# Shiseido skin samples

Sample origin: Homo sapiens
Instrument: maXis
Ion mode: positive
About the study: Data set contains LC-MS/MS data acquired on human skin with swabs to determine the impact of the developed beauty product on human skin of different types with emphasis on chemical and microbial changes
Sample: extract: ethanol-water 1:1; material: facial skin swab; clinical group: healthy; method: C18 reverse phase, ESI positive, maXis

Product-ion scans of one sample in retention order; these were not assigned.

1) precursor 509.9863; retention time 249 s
167.016 (21), 177.103 (17), 247.932 (17), 325.151 (20), 355.148 (17), 405.658 (25), 451.478 (26), 480.803 (17), 486.107 (25), 498.495 (69), 507.267 (18), 507.497 (100), 508.001 (20), 508.275 (23)

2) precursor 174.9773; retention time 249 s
130.049 (16), 146.030 (13), 156.160 (18), 156.962 (12), 158.969 (16), 164.077 (24), 174.977 (100)

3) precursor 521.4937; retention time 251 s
95.012 (27), 124.076 (28), 133.090 (45), 177.114 (28), 261.155 (28), 420.343 (27), 494.804 (23), 498.503 (77), 499.108 (23), 501.231 (26), 507.501 (100), 507.596 (32), 509.995 (26), 519.324 (46)

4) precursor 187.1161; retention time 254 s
164.014 (100), 165.006 (59), 170.945 (74), 182.968 (81)

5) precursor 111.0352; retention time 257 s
88.025 (30), 90.522 (63), 97.528 (29), 98.511 (19), 99.016 (24), 99.530 (100), 105.345 (27)

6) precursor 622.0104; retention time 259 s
133.087 (49), 161.118 (59), 178.116 (29), 206.967 (27), 265.950 (31), 269.934 (39), 291.940 (28), 305.131 (29), 311.944 (37), 358.860 (34), 384.328 (28), 518.355 (27), 540.004 (100), 593.963 (28)

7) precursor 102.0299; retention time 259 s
99.531 (100)

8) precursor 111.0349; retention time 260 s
74.972 (36), 88.023 (100), 93.043 (22), 97.026 (26), 99.033 (10), 99.985 (11)

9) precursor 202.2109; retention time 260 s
113.961 (58), 178.976 (74), 180.939 (91), 182.996 (55), 183.138 (82), 184.204 (100), 186.004 (100), 190.070 (63)

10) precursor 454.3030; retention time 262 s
136.113 (49), 161.130 (72), 223.089 (44), 250.823 (52), 279.084 (46), 314.862 (53), 323.148 (49), 338.213 (51), 343.359 (65), 353.237 (56), 359.817 (76), 380.845 (47), 393.304 (100), 397.257 (52)

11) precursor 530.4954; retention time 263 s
133.068 (52), 269.187 (54), 308.996 (49), 312.105 (59), 366.811 (58), 399.855 (52), 406.714 (64), 412.435 (81), 424.993 (50), 480.137 (64), 507.496 (49), 508.021 (67), 510.496 (76), 519.011 (100)

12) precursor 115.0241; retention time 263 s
78.965 (100)
